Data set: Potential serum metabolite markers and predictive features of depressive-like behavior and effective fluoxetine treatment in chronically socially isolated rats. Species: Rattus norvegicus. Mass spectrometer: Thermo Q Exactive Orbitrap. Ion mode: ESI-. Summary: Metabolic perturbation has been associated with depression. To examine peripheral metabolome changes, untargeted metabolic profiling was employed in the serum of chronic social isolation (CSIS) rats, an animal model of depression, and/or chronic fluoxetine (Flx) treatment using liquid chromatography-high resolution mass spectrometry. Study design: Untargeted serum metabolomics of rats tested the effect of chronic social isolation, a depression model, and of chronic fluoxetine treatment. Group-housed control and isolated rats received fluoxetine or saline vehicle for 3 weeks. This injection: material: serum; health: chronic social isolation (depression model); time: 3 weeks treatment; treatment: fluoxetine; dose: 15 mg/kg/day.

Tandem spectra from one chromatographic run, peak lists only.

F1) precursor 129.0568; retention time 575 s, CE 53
84.0074 , 38
84.9436 , 43
91.9720 , 100
91.9779 , 66

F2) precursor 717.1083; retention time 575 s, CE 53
162.1180 , 80
240.9934 , 90
430.7045 , 90
450.0518 , 91
469.8266 , 100

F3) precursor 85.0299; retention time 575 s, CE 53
55.0187 , 100
57.0343 , 60
65.4853 , 39
67.3827 , 42
68.5097 , 41
71.5108 , 47
75.7850 , 42
78.7901 , 39
80.1711 , 39
82.6760 , 39
85.0300 , 45

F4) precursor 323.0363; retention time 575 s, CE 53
91.9725 , 79
94.1005 , 81
215.0334 , 100
217.0307 , 99
300.9947 , 88

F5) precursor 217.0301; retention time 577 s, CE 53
64.0156 , 32
73.9888 , 26
136.8751 , 25
217.0305 , 100

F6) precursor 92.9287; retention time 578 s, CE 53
54.8777 , 17
60.3892 , 14
62.6660 , 13
65.0144 , 18
92.9288 , 100

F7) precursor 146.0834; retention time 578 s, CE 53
57.0345 , 68
117.0822 , 11
126.0571 , 26
146.0832 , 100

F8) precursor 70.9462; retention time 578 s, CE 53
61.3834 , 100
66.4464 , 84

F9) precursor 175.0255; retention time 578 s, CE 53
69.0345 , 33
75.9864 , 30
87.0094 , 100
155.9882 , 38

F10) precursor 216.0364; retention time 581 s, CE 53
50.3889 , 25
50.6956 , 23
56.3782 , 28
62.0965 , 30
64.2220 , 29
83.5723 , 31
84.0570 , 28
216.0367 , 100

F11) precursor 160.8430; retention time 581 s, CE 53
59.0136 , 1
71.0138 , 1
85.0301 , 1
160.8434 , 100

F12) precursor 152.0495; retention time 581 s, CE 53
65.9659 , 73
88.7572 , 100
95.6605 , 77
110.8331 , 87

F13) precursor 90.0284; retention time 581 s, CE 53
50.0762 , 3
50.9065 , 4
81.0925 , 4
82.8895 , 4
90.0286 , 100

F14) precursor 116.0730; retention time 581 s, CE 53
57.0425 , 4
70.3673 , 5
71.4443 , 4
89.7290 , 4
91.9759 , 12
103.4271 , 5
116.0732 , 100

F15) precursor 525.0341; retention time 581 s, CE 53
63.0239 , 9
65.0032 , 10
91.9741 , 7
107.0150 , 4
117.0360 , 13
119.0517 , 7
133.0310 , 7
176.0131 , 5
211.9173 , 4
269.0186 , 7
269.0460 , 100
298.8649 , 4
492.2484 , 4
506.4890 , 4
525.0345 , 45

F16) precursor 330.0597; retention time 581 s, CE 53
59.0133 , 61
63.9782 , 54
64.9910 , 55
70.0301 , 74
87.0096 , 63
90.0764 , 61
178.0721 , 76
294.0838 , 100

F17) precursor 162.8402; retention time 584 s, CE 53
162.8117 , 1
162.8403 , 100
162.8683 , 1

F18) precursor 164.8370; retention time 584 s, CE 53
79.9577 , 12
80.9657 , 1
91.9770 , 1
104.0977 , 1
106.9821 , 1
164.8372 , 100

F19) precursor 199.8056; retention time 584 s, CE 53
60.8709 , 5
83.8069 , 6
85.1640 , 5
162.8405 , 100
164.8372 , 94
178.3196 , 6
199.8058 , 76

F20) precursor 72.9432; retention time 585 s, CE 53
54.1359 , 45
57.1556 , 60
62.6020 , 51
62.6055 , 52
72.9433 , 100

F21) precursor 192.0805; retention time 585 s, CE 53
50.1239 , 79
51.3166 , 75
54.4634 , 67
69.4719 , 81
97.2729 , 99
97.4030 , 87
99.8706 , 87
104.7678 , 87
107.7642 , 95
184.2237 , 100

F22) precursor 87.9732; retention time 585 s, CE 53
53.2584 , 97
59.3766 , 100
59.4732 , 83
76.7579 , 97

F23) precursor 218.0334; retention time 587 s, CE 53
53.0222 , 75
53.6860 , 74
56.7692 , 100
122.0892 , 89
139.9265 , 78

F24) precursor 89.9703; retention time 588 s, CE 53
53.9811 , 96
54.3518 , 88
61.9839 , 91
74.5383 , 100
81.4058 , 97

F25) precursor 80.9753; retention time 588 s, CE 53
51.3321 , 88
53.1272 , 100
65.7408 , 99

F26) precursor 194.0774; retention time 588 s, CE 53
70.9463 , 100
87.9734 , 14
97.0509 , 7
119.0666 , 6
135.1155 , 6
158.8475 , 9

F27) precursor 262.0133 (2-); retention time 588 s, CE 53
53.9385 , 19
79.9576 , 87
80.1172 , 26
91.9740 , 43
95.1187 , 22
96.3338 , 22
137.1218 , 24
160.2040 , 28
269.0458 , 100
354.6625 , 24
356.6218 , 26

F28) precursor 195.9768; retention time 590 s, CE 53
70.9461 , 22
72.9432 , 22
87.9732 , 3
89.9704 , 5
91.9766 , 3
160.8432 , 100

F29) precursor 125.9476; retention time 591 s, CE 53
51.1315 , 48
53.6650 , 56
59.4554 , 51
60.4930 , 58
70.6367 , 52
91.9716 , 60
91.9765 , 100
98.0858 , 71

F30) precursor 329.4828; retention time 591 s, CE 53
70.9462 , 83
72.9434 , 81
80.0642 , 49
91.9739 , 100
167.9927 , 66

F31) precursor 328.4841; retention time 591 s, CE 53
70.9461 , 93
72.9431 , 54
91.9752 , 100
108.0454 , 56
117.1282 , 69
142.9743 , 59
193.9654 , 59
204.9443 , 66
207.0533 , 67

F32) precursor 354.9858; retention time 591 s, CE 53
64.0029 , 56
70.9462 , 100
114.0029 , 66
115.8907 , 68
160.0975 , 64
276.8551 , 62

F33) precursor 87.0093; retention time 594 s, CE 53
55.8978 , 11
59.0140 , 13
61.3877 , 12
73.6978 , 12
80.1372 , 12
87.0094 , 100

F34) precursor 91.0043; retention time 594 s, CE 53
55.6309 , 98
82.7366 , 96
83.9641 , 91
84.2277 , 88
85.7290 , 100

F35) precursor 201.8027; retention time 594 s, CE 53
66.9884 , 7
130.0887 , 9
164.8371 , 100
166.8341 , 31
201.8032 , 41

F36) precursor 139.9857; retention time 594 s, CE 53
76.0227 , 3
95.9354 , 100
139.9859 , 55

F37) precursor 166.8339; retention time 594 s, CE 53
51.0694 , 7
81.9520 , 8
92.1260 , 8
111.0169 , 8
166.8343 , 100

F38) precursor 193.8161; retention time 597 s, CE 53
53.4319 , 13
56.1916 , 13
59.6631 , 15
60.6941 , 16
63.4257 , 16
66.7718 , 14
77.3867 , 15
89.8080 , 14
108.2110 , 13
116.0918 , 19
148.3873 , 15
158.8480 , 100
193.8166 , 42

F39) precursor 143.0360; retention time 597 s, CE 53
55.9803 , 55
69.0343 , 90
71.0141 , 99
77.9954 , 64
83.8706 , 69
85.0303 , 100
87.0100 , 82
88.0488 , 65
91.9764 , 86
93.0091 , 79

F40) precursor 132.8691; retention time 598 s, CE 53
58.0451 , 5
71.0139 , 33
72.9932 , 14
115.0051 , 51
132.8691 , 100

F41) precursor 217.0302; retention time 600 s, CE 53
53.4643 , 77
66.2450 , 62
70.0072 , 60
91.9955 , 81
120.1688 , 83
132.4172 , 83
140.2706 , 70
217.0303 , 100

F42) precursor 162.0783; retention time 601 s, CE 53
60.7684 , 72
71.2812 , 88
153.3536 , 91
156.6516 , 100

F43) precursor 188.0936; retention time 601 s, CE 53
75.1088 , 44
84.0487 , 47
91.9724 , 63
99.9268 , 100

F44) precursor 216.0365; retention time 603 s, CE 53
62.0324 , 75
82.9189 , 87
169.0097 , 86
171.0045 , 100

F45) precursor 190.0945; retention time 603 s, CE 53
75.0130 , 28
77.0289 , 3
83.8930 , 2
91.9738 , 5
99.0557 , 26
127.0785 , 58
166.9068 , 3
172.0712 , 52
190.0947 , 100

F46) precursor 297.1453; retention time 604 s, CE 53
91.9727 , 81
180.0686 , 88
181.0701 , 100
213.1218 , 56
215.9794 , 55

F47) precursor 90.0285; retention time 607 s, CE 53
59.0137 , 9
60.0171 , 21
72.0172 , 9
90.0285 , 100

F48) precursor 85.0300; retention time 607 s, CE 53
52.6032 , 5
55.0187 , 100
57.0344 , 58
58.6818 , 6
59.1262 , 5
59.3608 , 6
70.1830 , 6
81.2794 , 7
85.0299 , 60

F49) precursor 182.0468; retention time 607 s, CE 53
51.6398 , 66
69.0775 , 79
91.9732 , 88
119.2458 , 100
128.0646 , 92

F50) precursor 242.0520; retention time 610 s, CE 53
61.9882 , 100
121.8861 , 34
158.8800 , 33
164.1747 , 35

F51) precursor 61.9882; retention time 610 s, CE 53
61.9882 , 100
